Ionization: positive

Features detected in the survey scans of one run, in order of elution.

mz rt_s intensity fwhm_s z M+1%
575.480 974 3.6e1 4 - -
586.477 974 3.6e1 4 - -
601.495 974 3.1e1 5 - -
712.614 974 2.4e1 6 - -
521.457 974 2.1e1 7 - -
480.426 974 1.9e1 4 - -
714.636 974 1.8e1 5 - -
186.143 974 1.6e1 4 - -
636.584 975 7.0e1 3 - -
554.522 975 6.9e1 4 - -
538.498 975 6.6e1 5 - -
662.604 975 6.1e1 18 - -
551.491 975 3.3e1 6 - -
600.503 975 3.2e1 4 - -
544.445 975 1.9e1 4 - -
507.439 975 1.7e1 6 - -
684.572 975 2.6e1 4 - -
937.505 975 2.2e1 7 - -
229.132 975 2.2e1 8 - -
504.422 975 1.8e1 3 - -
658.574 976 5.0e1 11 - -
595.547 976 4.5e1 2 - -
651.586 976 3.7e1 3 - -
555.533 976 2.9e1 6 - -
427.276 976 2.5e1 8 - -
664.620 976 5.6e1 11 - -
540.513 976 5.6e1 11 - -
510.466 976 4.8e1 7 - -
605.536 976 3.8e1 3 - -
645.564 976 3.3e1 3 - -
661.588 976 3.0e1 5 - -
686.597 976 2.8e1 5 - -
572.476 976 2.6e1 5 - -
768.644 976 1.7e1 3 - -
243.873 976 1.5e1 4 - -
568.541 977 7.3e1 7 - -
576.503 977 7.2e1 23 - -
524.476 977 4.8e1 5 - -
674.606 977 4.6e1 8 - -
663.597 977 4.0e1 7 - -
672.596 977 3.9e1 7 - -
140.996 977 2.2e1 7 - -
355.252 977 1.6e1 5 - -
568.533 977 7.1e1 9 - -
648.592 977 6.8e1 25 - -
553.505 977 4.6e1 4 - -
226.946 977 3.3e1 12 - -
686.609 977 3.3e1 4 - -
613.497 977 2.7e1 4 - -
650.608 978 6.8e1 37 - -
596.560 978 6.5e1 5 - -
602.517 978 5.9e1 20 1 61
607.547 978 4.4e1 8 - -
625.586 978 3.3e1 4 - -
520.451 978 3.1e1 6 - -
103.961 978 2.1e1 18 - -
767.620 978 1.5e1 4 - -
538.491 978 7.1e1 13 - -
588.515 978 4.4e1 4 - -
112.522 978 1.6e1 6 - -
578.525 979 8.2e1 15 - -
607.244 979 7.2e1 3 - -
610.560 979 6.3e1 6 - -
624.599 979 4.8e1 10 - -
522.461 979 4.7e1 3 - -
600.504 979 4.6e1 18 - -
549.484 979 3.0e1 7 - -
546.457 979 2.9e1 3 - -
524.482 979 5.7e1 11 - -
574.493 979 4.7e1 7 - -
581.542 979 4.7e1 5 - -
579.521 979 4.1e1 7 - -
577.501 980 3.8e1 3 - -
663.608 980 3.8e1 4 - -
553.514 980 3.6e1 3 - -
492.419 980 1.6e1 7 - -
664.611 980 5.5e1 5 - -
538.501 980 5.5e1 3 - -
630.543 980 5.1e1 5 - -
567.524 980 4.3e1 3 - -
184.981 980 3.3e1 5 - -
539.492 980 2.6e1 6 - -
613.585 980 2.0e1 4 - -
217.101 980 1.8e1 8 - -
383.253 980 1.5e1 6 - -
726.596 980 1.5e1 3 - -
487.335 980 1.4e1 4 - -
633.556 981 4.8e1 8 - -
677.641 981 2.1e1 8 - -
632.567 981 6.4e1 9 - -
628.532 981 3.8e1 5 - -
672.585 981 3.7e1 5 - -
647.571 981 3.4e1 11 - -
535.475 981 2.4e1 4 - -
605.529 982 5.2e1 5 - -
642.546 982 4.5e1 4 - -
586.492 982 4.1e1 6 - -
628.542 982 3.8e1 9 - -
139.992 982 2.9e1 8 - -
184.986 982 2.8e1 4 - -
718.654 982 2.2e1 7 - -
544.445 982 2.1e1 3 - -
182.963 982 1.9e1 7 - -
571.428 982 1.5e1 4 - -
582.557 982 6.3e1 6 - -
688.615 982 5.4e1 8 - -
616.528 982 5.1e1 22 - -
623.572 982 4.3e1 5 - -
534.462 982 3.3e1 8 - -
537.477 982 3.1e1 3 - -
533.453 982 2.5e1 4 - -
186.146 982 1.8e1 5 - -
536.469 983 5.3e1 5 - -
554.530 983 5.2e1 5 - -
593.540 983 5.0e1 9 - -
565.518 983 3.5e1 2 - -
558.462 983 2.3e1 7 - -
485.317 983 2.2e1 3 - -
144.984 983 7.5e1 68 - -
636.591 983 7.1e1 10 1 58
644.558 983 5.6e1 7 - -
603.515 983 4.4e1 4 - -
338.329 983 3.3e1 11 - -
143.961 983 2.9e1 9 - -
772.603 983 1.5e1 5 - -
629.536 984 3.1e1 7 - -
546.452 984 3.0e1 3 - -
697.584 984 2.2e1 5 - -
559.332 984 1.4e1 4 - -
634.573 984 5.9e1 4 - -
630.544 984 5.1e1 3 - -
637.570 984 4.5e1 5 - -
640.165 984 3.5e1 6 - -
561.459 984 3.1e1 13 - -
663.605 984 3.1e1 5 - -
621.379 984 2.9e1 4 - -
140.997 984 2.4e1 5 - -
568.541 985 6.4e1 3 - -
596.560 985 4.9e1 5 - -
536.481 985 4.8e1 7 - -
510.469 985 4.5e1 5 1 48
631.546 985 4.4e1 8 - -
643.549 985 2.5e1 8 - -
111.522 985 1.4e1 8 - -
618.553 985 7.3e1 4 - -
604.532 985 7.2e1 9 - -
336.317 985 4.5e1 7 - -
616.092 985 3.9e1 5 - -
586.487 985 3.0e1 4 - -
229.131 985 2.9e1 2 - -
661.598 985 2.7e1 4 - -
639.601 985 2.5e1 5 - -
667.651 985 1.9e1 5 - -
552.514 986 6.7e1 7 - -
638.170 986 6.1e1 9 - -
540.511 986 4.8e1 3 - -
601.491 986 3.7e1 5 - -
146.981 986 3.4e1 5 - -
560.466 986 3.0e1 7 - -
144.986 986 6.6e1 16 - -
672.580 986 4.4e1 3 - -
215.128 986 2.5e1 5 - -
136.023 986 1.7e1 12 - -
658.580 987 5.5e1 7 - -
675.615 987 3.4e1 7 - -
556.546 987 3.0e1 5 - -
549.462 987 2.8e1 4 - -
580.532 987 8.0e1 2 - -
618.544 987 7.0e1 19 - -
624.592 987 5.9e1 2 - -
619.548 987 5.3e1 12 - -
658.564 987 3.5e1 7 - -
534.471 987 3.4e1 8 - -
635.591 987 3.2e1 3 - -
715.133 987 1.5e1 4 - -
648.582 988 7.2e1 5 - -
560.474 988 5.1e1 15 - -
595.545 988 4.9e1 14 - -
617.097 988 4.2e1 6 - -
587.495 988 2.8e1 7 - -
535.465 988 2.6e1 6 - -
532.447 988 2.5e1 6 - -
102.091 988 2.5e1 7 - -
129.987 988 2.5e1 4 - -
627.145 988 2.1e1 7 - -
533.454 988 2.0e1 8 - -
598.592 988 1.8e1 3 - -
568.537 988 7.3e1 11 - -
638.602 988 5.9e1 29 - -
674.593 988 4.8e1 16 - -
651.601 988 4.0e1 8 - -
182.191 988 2.0e1 4 - -
578.519 989 7.4e1 4 - -
607.547 989 5.9e1 9 - -
273.161 989 4.4e1 7 - -
661.590 989 2.3e1 4 - -
559.459 989 2.1e1 6 - -
809.480 989 2.0e1 3 - -
938.501 989 1.4e1 5 - -
814.457 989 4.3e1 3 - -
